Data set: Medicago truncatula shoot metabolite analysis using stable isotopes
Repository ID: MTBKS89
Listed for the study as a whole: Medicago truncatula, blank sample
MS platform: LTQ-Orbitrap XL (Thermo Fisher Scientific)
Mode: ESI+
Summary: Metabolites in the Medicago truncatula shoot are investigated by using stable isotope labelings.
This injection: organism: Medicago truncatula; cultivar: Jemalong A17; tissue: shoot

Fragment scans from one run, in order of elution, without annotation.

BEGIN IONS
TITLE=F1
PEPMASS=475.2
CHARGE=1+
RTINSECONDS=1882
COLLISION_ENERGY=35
196.2 1
213.1 7
214.1 13
241.2 2
272.2 1
287.1 100
289.2 1
326.0 2
343.2 26
344.2 3
373.3 10
387.2 13
401.2 3
417.3 60
END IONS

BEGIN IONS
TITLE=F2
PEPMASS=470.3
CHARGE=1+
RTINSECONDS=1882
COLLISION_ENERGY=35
202.2 5
204.9 5
214.2 6
231.0 37
232.1 12
248.1 16
249.0 59
250.2 32
283.1 10
303.6 34
304.2 39
304.9 67
309.1 5
310.2 16
321.2 6
326.9 25
328.0 46
344.5 10
345.3 72
346.1 100
362.1 6
363.1 78
364.0 76
379.4 7
380.1 9
383.3 5
398.1 5
453.0 9
END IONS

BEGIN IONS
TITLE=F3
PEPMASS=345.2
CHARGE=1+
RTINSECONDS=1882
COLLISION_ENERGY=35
107.0 2
111.1 1
115.1 1
125.1 9
127.1 1
135.1 1
139.1 2
145.2 2
147.1 2
151.1 1
159.1 1
163.2 4
165.1 1
169.3 1
177.0 1
179.2 1
181.1 4
187.3 4
197.1 1
199.2 1
205.3 13
211.2 1
223.1 13
241.1 7
283.1 17
291.2 10
309.2 54
327.1 100
END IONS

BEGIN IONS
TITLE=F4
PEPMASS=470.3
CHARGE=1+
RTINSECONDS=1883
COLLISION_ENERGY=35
142.2 3
181.2 3
199.2 4
201.0 5
204.9 12
213.0 3
231.1 30
247.2 3
248.4 23
249.1 31
282.1 5
283.2 6
285.3 5
303.3 34
304.0 48
304.8 5
309.2 8
320.9 7
327.0 39
344.5 16
345.1 73
346.1 3
362.8 100
363.9 3
378.9 10
382.2 3
396.9 7
452.6 4
END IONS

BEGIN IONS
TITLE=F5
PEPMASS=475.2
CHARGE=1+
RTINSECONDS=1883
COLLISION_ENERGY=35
196.1 1
213.1 7
214.1 12
241.2 2
272.1 1
287.1 100
289.2 1
326.1 1
343.2 27
344.2 3
373.3 10
387.2 14
401.3 3
417.3 58
END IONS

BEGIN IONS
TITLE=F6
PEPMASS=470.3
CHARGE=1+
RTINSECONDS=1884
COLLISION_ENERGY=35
143.0 8
200.4 5
205.8 6
230.9 31
232.0 22
247.8 10
248.9 50
250.1 28
283.0 8
284.2 6
303.5 32
304.2 50
305.0 34
309.3 8
310.2 14
320.8 7
327.0 30
328.2 49
345.1 44
346.2 100
362.1 7
362.9 42
363.9 79
378.8 5
379.9 6
383.1 5
427.5 5
453.4 5
END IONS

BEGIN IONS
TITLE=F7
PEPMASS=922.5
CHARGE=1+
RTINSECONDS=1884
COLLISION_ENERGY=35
383.3 15
426.4 13
433.3 100
434.2 20
470.8 5
478.2 32
546.3 12
583.6 24
606.4 21
663.8 9
671.6 9
678.1 100
754.3 25
760.3 14
766.2 8
775.5 13
790.2 24
791.6 13
792.4 8
811.4 25
846.1 23
860.3 4
878.3 42
891.1 11
896.9 65
904.3 61
905.3 23
END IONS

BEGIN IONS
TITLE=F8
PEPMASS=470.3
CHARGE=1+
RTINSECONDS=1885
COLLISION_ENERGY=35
143.0 5
181.1 4
199.1 5
201.0 4
204.9 9
231.1 33
247.2 4
248.1 7
249.1 40
282.1 4
283.2 6
285.1 6
303.1 20
303.9 61
304.9 5
309.2 11
321.0 5
327.1 41
338.1 3
345.0 100
346.2 3
362.3 23
362.9 82
378.4 3
379.0 8
396.8 8
434.9 3
452.7 3
END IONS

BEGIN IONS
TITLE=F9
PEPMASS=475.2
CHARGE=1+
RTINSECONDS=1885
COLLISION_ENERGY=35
196.0 2
213.1 7
214.1 12
241.3 2
272.2 1
287.1 100
289.2 1
326.1 1
343.3 26
344.1 3
373.3 10
387.2 14
401.3 3
417.3 56
END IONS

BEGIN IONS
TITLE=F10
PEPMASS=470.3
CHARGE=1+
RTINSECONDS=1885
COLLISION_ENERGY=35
201.2 8
204.7 9
205.8 12
231.0 28
232.1 19
247.8 11
249.0 56
250.1 31
282.1 6
283.2 12
284.2 6
303.1 23
304.1 67
305.0 43
309.2 7
310.2 19
327.2 22
328.1 52
345.2 88
346.1 100
362.7 52
363.8 90
378.6 4
379.6 12
383.2 11
397.9 12
436.0 4
453.4 9
END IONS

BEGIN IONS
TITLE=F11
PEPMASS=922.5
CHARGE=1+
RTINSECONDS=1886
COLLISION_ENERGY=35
347.2 45
417.4 7
433.1 68
434.2 53
528.5 18
606.4 48
654.7 25
686.7 58
689.0 95
724.9 33
745.9 34
752.4 27
754.1 77
790.2 100
791.6 22
808.4 15
813.4 13
847.4 7
852.5 23
874.9 48
878.6 35
886.6 17
890.4 42
END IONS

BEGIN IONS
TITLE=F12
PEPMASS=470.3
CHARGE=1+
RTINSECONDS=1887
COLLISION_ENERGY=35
143.0 3
181.2 4
199.1 5
201.2 6
204.4 2
205.1 9
213.1 4
231.0 30
248.1 9
249.0 38
282.2 4
283.1 5
285.3 2
303.2 28
303.9 53
305.0 4
309.2 12
321.1 4
327.1 42
345.0 100
346.2 3
362.2 8
362.8 87
363.8 4
378.8 8
382.2 5
397.0 11
452.7 5
END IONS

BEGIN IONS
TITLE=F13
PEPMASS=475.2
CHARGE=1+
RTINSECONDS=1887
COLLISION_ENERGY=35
196.1 1
213.1 6
214.1 11
241.2 2
287.1 100
289.2 1
326.1 1
343.2 25
344.1 3
373.3 9
387.3 13
401.2 3
417.3 59
END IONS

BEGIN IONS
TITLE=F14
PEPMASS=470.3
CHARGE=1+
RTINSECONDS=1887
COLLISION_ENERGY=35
201.1 5
205.0 9
213.1 5
231.0 31
232.1 22
247.7 9
249.0 45
250.1 22
283.2 8
284.1 8
303.1 12
304.0 57
305.0 48
309.2 8
310.3 12
321.0 7
321.9 7
327.0 22
328.0 44
345.1 47
346.2 88
362.3 11
362.9 24
363.8 100
380.0 13
398.0 9
427.6 5
453.3 6
END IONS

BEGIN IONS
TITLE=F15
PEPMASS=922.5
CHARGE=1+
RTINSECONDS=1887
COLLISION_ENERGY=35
335.3 15
369.7 16
433.2 100
434.3 33
565.0 15
613.4 21
655.5 66
724.4 32
734.0 12
744.5 12
760.6 27
770.9 26
790.2 34
792.3 49
799.3 21
801.5 33
834.4 24
840.5 39
854.6 25
860.2 16
863.5 18
878.5 68
886.9 46
888.7 40
890.5 35
903.8 13
904.8 66
905.5 19
END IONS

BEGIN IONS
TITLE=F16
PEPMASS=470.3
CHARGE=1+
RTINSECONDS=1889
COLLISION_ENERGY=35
142.9 3
199.2 6
201.2 4
204.4 3
205.1 8
213.0 4
231.0 30
247.2 4
248.1 12
249.0 51
282.0 4
283.1 6
285.1 5
303.0 22
303.8 65
304.9 5
309.2 11
321.0 7
327.1 45
328.1 2
345.1 100
346.3 3
362.8 100
363.9 3
378.8 10
382.0 4
397.0 12
452.7 3
END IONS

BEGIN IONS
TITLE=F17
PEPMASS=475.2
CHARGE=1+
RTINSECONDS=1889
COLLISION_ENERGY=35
196.1 1
213.1 8
214.1 12
241.3 2
272.1 1
287.1 100
326.0 2
343.2 26
344.2 3
373.3 8
387.3 13
401.3 3
417.2 61
END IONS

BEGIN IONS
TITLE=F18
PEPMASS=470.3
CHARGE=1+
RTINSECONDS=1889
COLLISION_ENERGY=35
204.8 10
205.9 8
214.2 5
231.0 32
232.2 11
247.8 14
249.0 57
250.1 29
282.0 5
283.2 9
284.1 8
303.1 20
304.0 68
305.0 53
309.3 6
310.3 8
320.8 5
322.2 8
327.1 24
328.1 50
345.0 47
346.1 86
362.9 57
363.9 100
380.1 13
383.0 9
397.1 8
453.3 13
END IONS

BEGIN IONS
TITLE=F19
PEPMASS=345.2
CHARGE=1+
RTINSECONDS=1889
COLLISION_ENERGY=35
107.1 2
109.1 2
111.1 1
121.2 1
125.0 10
135.1 1
139.1 2
145.1 2
147.1 2
151.1 1
159.1 2
161.2 1
163.1 4
169.1 1
177.3 1
179.1 2
181.2 5
187.3 4
205.1 14
217.1 1
223.2 13
240.6 1
241.3 6
265.1 1
283.2 16
291.2 10
309.2 51
327.1 100
END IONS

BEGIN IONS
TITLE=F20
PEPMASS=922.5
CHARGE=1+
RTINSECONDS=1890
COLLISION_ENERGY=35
433.3 94
447.4 23
451.4 29
497.3 25
499.3 20
605.8 29
652.4 32
656.7 21
663.0 37
667.4 38
699.1 24
753.3 37
772.3 21
776.5 20
784.5 34
797.9 21
809.6 70
810.5 53
843.8 32
846.4 66
849.5 27
876.2 38
878.5 100
888.7 20
890.6 60
895.4 32
897.5 33
914.8 21
END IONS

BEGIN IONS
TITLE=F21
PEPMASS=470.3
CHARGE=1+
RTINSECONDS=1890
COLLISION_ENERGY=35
143.0 3
181.2 3
199.2 4
201.0 5
204.9 10
230.4 3
231.1 27
247.2 4
248.1 12
249.0 39
282.2 4
283.2 5
285.1 6
303.3 30
304.0 49
304.9 4
309.2 11
321.0 5
327.1 44
345.0 100
346.0 3
362.2 13
362.9 87
363.9 3
379.0 11
382.1 3
397.1 10
452.5 4
END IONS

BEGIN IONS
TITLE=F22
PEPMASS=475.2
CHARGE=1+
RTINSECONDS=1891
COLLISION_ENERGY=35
213.1 6
214.1 10
241.3 3
272.1 1
287.1 100
289.1 2
326.1 2
343.2 25
344.2 3
373.4 9
387.2 13
401.1 3
417.3 59
END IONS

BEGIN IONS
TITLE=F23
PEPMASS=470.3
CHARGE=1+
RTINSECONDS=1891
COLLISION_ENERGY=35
204.9 12
205.9 10
231.0 45
232.2 26
247.9 12
249.0 55
250.1 26
282.1 7
284.2 9
286.1 8
303.0 10
304.1 81
305.0 67
309.2 13
310.3 13
327.1 28
328.2 57
344.4 9
345.3 74
346.2 85
362.3 13
363.0 60
363.9 100
383.1 10
396.8 9
398.0 11
427.3 7
453.7 14
END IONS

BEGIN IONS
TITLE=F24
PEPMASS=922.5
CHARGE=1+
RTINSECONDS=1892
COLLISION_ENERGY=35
433.2 51
469.4 27
497.1 48
569.2 34
580.1 26
592.5 58
672.1 80
678.0 29
687.6 29
753.4 46
755.5 34
760.1 69
764.3 70
790.0 57
791.2 100
836.7 28
846.2 54
859.5 36
864.1 30
873.8 43
876.6 54
878.4 41
880.5 84
886.4 46
890.3 62
896.9 61
904.2 49
904.9 26
END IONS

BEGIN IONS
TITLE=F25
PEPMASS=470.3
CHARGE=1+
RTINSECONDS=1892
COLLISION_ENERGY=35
143.1 3
181.3 4
199.2 5
201.1 4
205.0 11
231.0 28
247.2 4
248.5 21
249.1 33
282.2 3
283.2 6
285.0 5
303.3 29
304.0 47
305.0 4
309.2 10
321.0 7
327.1 37
345.0 100
346.2 3
362.0 9
362.9 88
364.0 3
378.6 4
379.3 4
382.0 5
396.9 9
434.9 4
END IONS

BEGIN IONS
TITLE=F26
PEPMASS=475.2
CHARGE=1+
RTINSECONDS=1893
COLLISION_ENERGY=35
196.1 2
213.2 7
214.0 12
241.2 2
272.2 1
287.1 100
289.1 2
326.0 2
343.2 26
344.1 4
373.3 9
387.3 13
401.2 3
417.2 62
457.2 1
END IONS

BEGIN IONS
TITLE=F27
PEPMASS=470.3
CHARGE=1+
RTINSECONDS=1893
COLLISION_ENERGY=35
205.0 10
213.0 7
231.0 31
232.1 18
247.2 8
248.5 15
249.1 37
250.1 26
283.3 8
303.4 17
304.4 62
305.1 27
310.2 16
321.0 7
327.2 27
328.2 37
339.1 8
345.0 47
346.1 100
362.2 7
363.0 52
364.0 79
379.2 7
383.1 9
398.0 7
427.3 21
435.6 8
453.3 24
END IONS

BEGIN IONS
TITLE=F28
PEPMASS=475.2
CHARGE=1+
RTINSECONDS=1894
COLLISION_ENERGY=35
196.1 3
213.3 15
214.0 18
215.1 10
241.0 3
242.1 3
287.2 100
288.1 68
289.1 2
327.0 3
335.3 2
343.1 20
344.3 29
345.2 4
373.3 2
374.3 13
387.2 6
388.3 19
395.3 3
402.3 5
413.1 4
417.5 27
418.3 85
430.0 4
431.3 2
448.4 3
458.3 5
459.4 4
END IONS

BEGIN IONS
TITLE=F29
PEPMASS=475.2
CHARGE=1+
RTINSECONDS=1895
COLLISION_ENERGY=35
196.1 2
213.1 8
214.1 13
241.1 2
272.2 1
287.1 100
289.2 2
326.1 1
343.2 28
344.1 4
373.3 10
387.2 14
401.2 5
417.3 61
457.4 2
END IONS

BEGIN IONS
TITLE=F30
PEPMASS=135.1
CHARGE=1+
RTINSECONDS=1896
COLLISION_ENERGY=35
88.2 8
88.9 100
93.0 2
107.0 5
114.5 1
117.0 13
END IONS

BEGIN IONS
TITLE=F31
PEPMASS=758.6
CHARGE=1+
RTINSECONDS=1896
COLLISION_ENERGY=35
319.5 12
429.2 10
465.4 12
478.5 22
493.2 10
496.6 39
527.4 11
540.6 15
547.0 10
585.3 11
592.3 14
596.4 28
598.5 12
609.6 16
631.2 11
637.8 23
660.1 17
672.1 14
694.6 20
696.3 36
714.4 84
715.5 10
724.4 12
726.0 46
730.2 10
739.6 16
740.5 100
741.4 21
END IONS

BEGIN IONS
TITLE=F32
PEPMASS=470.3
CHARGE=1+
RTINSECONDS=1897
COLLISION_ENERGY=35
181.1 4
205.0 11
209.2 4
231.2 23
248.0 8
249.0 47
283.2 7
285.3 5
303.2 35
304.0 44
305.0 5
309.2 11
321.1 6
326.5 4
327.2 38
345.0 100
346.0 5
362.8 100
363.8 5
379.1 7
396.4 4
397.1 7
423.2 5
425.2 8
450.5 6
451.3 21
452.2 8
453.2 10
END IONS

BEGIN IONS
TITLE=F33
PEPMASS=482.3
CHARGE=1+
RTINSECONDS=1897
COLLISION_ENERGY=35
199.1 3
213.0 2
217.0 22
230.4 2
231.2 12
249.1 4
301.1 2
316.8 4
319.3 3
334.5 4
335.2 21
341.0 2
359.0 9
376.0 2
377.0 11
393.7 2
400.2 1
428.9 10
436.3 1
446.4 25
447.1 74
450.3 5
463.2 4
464.3 36
464.9 100
END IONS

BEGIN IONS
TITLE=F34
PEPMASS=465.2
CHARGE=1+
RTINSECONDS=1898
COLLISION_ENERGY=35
171.1 53
172.2 9
216.8 6
227.3 4
231.0 10
235.1 5
253.3 4
318.9 4
333.4 5
335.2 6
345.2 6
361.3 4
365.4 4
377.1 10
383.3 14
401.3 8
405.2 6
407.3 10
411.2 6
419.2 4
421.1 12
429.1 4
433.3 8
442.1 3
447.0 100
448.1 6
453.1 5
456.2 3
END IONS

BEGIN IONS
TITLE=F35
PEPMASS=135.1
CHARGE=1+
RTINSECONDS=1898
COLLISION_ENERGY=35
88.0 5
88.9 100
93.1 2
107.0 4
116.9 13
END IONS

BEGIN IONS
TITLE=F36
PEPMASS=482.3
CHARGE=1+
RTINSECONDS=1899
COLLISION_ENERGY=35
199.2 1
216.5 2
217.1 11
231.1 5
249.1 4
335.1 1
341.0 2
358.5 2
359.1 5
376.3 2
376.9 9
428.3 1
429.0 6
446.4 13
447.0 62
463.5 4
464.8 100
END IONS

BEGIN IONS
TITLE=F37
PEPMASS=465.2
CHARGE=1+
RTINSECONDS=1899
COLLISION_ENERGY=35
171.2 25
172.2 7
217.0 9
231.0 6
249.1 5
259.4 3
295.0 4
324.1 3
326.4 4
327.3 3
333.5 6
347.2 3
359.2 4
361.1 4
376.8 3
379.3 3
383.3 25
401.5 4
405.4 4
407.2 4
419.1 6
420.1 3
421.2 8
422.0 4
428.7 5
429.4 5
447.0 100
465.6 4
END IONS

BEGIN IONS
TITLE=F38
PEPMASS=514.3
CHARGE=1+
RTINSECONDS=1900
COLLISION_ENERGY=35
195.1 3
231.0 11
247.9 2
249.0 32
279.1 1
281.4 2
289.3 2
299.2 1
303.1 18
316.9 7
320.7 9
324.5 1
335.0 6
353.1 2
402.4 2
425.6 1
427.9 2
440.9 100
451.0 1
460.9 2
467.0 1
469.5 2
470.2 2
482.1 2
495.5 7
496.3 16
496.9 86
END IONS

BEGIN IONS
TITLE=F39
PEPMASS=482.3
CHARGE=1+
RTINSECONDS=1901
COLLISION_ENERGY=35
199.1 1
217.0 11
231.1 5
248.9 4
341.1 1
358.4 2
359.1 5
376.2 2
376.9 9
429.0 8
446.9 77
463.2 2
464.0 10
464.8 100
END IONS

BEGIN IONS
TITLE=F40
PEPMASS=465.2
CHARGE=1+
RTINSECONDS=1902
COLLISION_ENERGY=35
171.3 15
172.1 7
199.1 5
216.9 14
231.0 13
237.0 2
249.0 9
284.6 2
341.1 3
355.5 2
358.9 13
361.2 5
365.6 3
377.0 4
383.3 17
407.3 13
411.1 2
419.3 6
420.1 3
421.3 6
423.4 3
428.9 11
436.7 2
442.3 7
446.3 23
447.1 100
448.2 2
456.4 6
END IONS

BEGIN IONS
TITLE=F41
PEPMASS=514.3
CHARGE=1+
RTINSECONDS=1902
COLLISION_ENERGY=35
161.0 2
230.5 2
231.1 10
249.0 30
265.3 1
266.4 1
289.2 1
299.1 2
300.2 1
303.2 22
316.9 4
320.9 6
325.2 2
335.2 5
352.9 2
407.5 1
423.2 2
440.2 6
441.0 100
454.1 1
468.5 2
469.4 2
470.4 2
482.2 2
495.8 14
496.8 80
498.0 2
504.3 2
END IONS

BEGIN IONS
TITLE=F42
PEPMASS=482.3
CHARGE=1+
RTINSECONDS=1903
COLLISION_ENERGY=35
199.2 1
216.4 2
217.0 10
231.0 6
248.3 1
249.0 4
336.7 1
341.2 1
358.5 3
359.1 6
376.2 3
377.0 10
428.3 3
428.9 8
445.4 2
446.8 89
462.4 1
464.2 32
464.9 100
END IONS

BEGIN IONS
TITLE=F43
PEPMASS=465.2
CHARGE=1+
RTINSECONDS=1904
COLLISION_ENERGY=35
171.1 19
172.2 6
215.3 3
216.8 7
230.4 2
231.1 8
249.1 5
302.8 2
319.4 2
323.1 2
341.0 2
351.8 3
358.2 2
363.3 2
377.1 4
379.2 2
380.2 2
381.0 1
383.5 8
405.3 2
407.5 5
419.1 5
420.3 4
423.5 4
429.1 8
433.4 2
447.0 100
455.9 3
END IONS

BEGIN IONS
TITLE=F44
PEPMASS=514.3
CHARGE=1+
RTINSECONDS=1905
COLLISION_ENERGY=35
231.1 11
249.0 29
266.6 2
279.1 2
281.2 3
299.2 3
303.2 14
316.8 5
320.7 9
334.9 5
351.2 3
354.9 3
363.3 2
378.1 2
426.6 3
428.0 3
434.3 2
440.9 90
451.3 2
452.2 2
468.0 3
469.4 5
470.4 2
478.5 2
485.7 3
495.4 9
496.8 100
504.5 3
END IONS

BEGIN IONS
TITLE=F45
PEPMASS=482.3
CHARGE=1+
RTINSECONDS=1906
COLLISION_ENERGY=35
199.1 2
216.9 14
231.0 8
248.5 1
249.1 4
335.0 2
336.7 1
341.0 2
358.4 2
359.0 8
376.3 3
376.9 12
428.9 9
446.8 97
450.4 1
461.0 1
462.2 2
464.2 39
464.9 100
END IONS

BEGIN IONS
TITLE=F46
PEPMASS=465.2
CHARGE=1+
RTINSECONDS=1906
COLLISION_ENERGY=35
171.2 48
172.1 10
199.0 5
249.0 5
275.3 3
293.4 4
309.4 2
329.2 3
337.2 4
345.4 5
363.4 3
375.4 5
377.3 3
379.6 2
383.3 11
387.0 3
392.8 3
395.4 4
401.5 4
403.1 2
405.2 3
407.5 8
428.5 5
429.3 2
433.3 2
447.1 100
448.0 7
456.4 4
END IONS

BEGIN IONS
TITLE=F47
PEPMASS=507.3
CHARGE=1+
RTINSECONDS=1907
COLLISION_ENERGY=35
153.3 3
155.8 3
169.0 2
170.1 3
185.2 7
186.0 16
195.1 14
201.0 8
215.9 100
227.2 4
231.2 40
241.2 4
259.2 10
273.1 8
273.8 9
275.3 6
287.3 18
303.3 7
333.4 4
345.3 15
361.3 18
391.3 5
403.2 24
419.1 3
463.5 3
471.2 4
488.7 7
489.5 6
END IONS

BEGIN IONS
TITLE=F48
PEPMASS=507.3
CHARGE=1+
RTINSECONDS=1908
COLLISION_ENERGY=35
169.1 4
185.2 5
186.0 17
195.1 12
201.1 9
216.0 100
217.0 5
227.3 5
231.1 39
241.0 8
259.3 9
273.4 16
275.2 6
287.2 19
303.3 4
333.3 4
335.2 4
345.3 17
361.3 17
391.4 6
402.5 5
403.2 18
419.0 3
445.3 9
463.3 3
471.2 8
489.0 17
490.2 5
END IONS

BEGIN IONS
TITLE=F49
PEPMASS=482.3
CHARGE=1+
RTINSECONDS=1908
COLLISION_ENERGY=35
213.1 2
217.0 7
231.1 8
249.0 4
283.4 2
335.1 10
336.6 2
341.1 2
345.3 1
352.9 2
358.4 2
359.1 3
376.8 8
389.1 2
400.8 2
407.3 3
408.2 3
419.2 3
427.6 2
428.9 4
437.0 2
445.6 2
446.9 58
450.2 4
463.3 5
464.7 100
467.7 2
472.9 5
END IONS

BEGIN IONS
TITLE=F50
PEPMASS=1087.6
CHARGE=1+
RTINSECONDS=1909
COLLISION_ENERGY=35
339.1 12
473.9 3
529.4 24
558.6 15
663.0 23
745.4 25
767.4 14
791.3 27
795.5 12
899.3 25
901.3 8
924.3 6
925.6 7
939.8 19
953.2 10
955.1 7
983.6 26
1002.1 9
1007.6 32
1016.2 24
1025.5 10
1043.5 100
1051.6 13
1068.8 21
END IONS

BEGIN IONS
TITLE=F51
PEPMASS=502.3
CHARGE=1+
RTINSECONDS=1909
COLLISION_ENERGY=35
179.2 5
217.3 7
298.1 12
322.8 26
345.1 9
354.4 5
356.1 5
378.7 7
388.2 5
407.3 6
417.3 7
421.1 22
428.0 7
439.2 5
440.4 11
441.2 6
442.5 14
443.5 33
457.4 19
458.3 10
459.2 7
466.1 10
470.4 17
475.4 6
483.5 13
484.4 100
485.1 33
493.0 7
END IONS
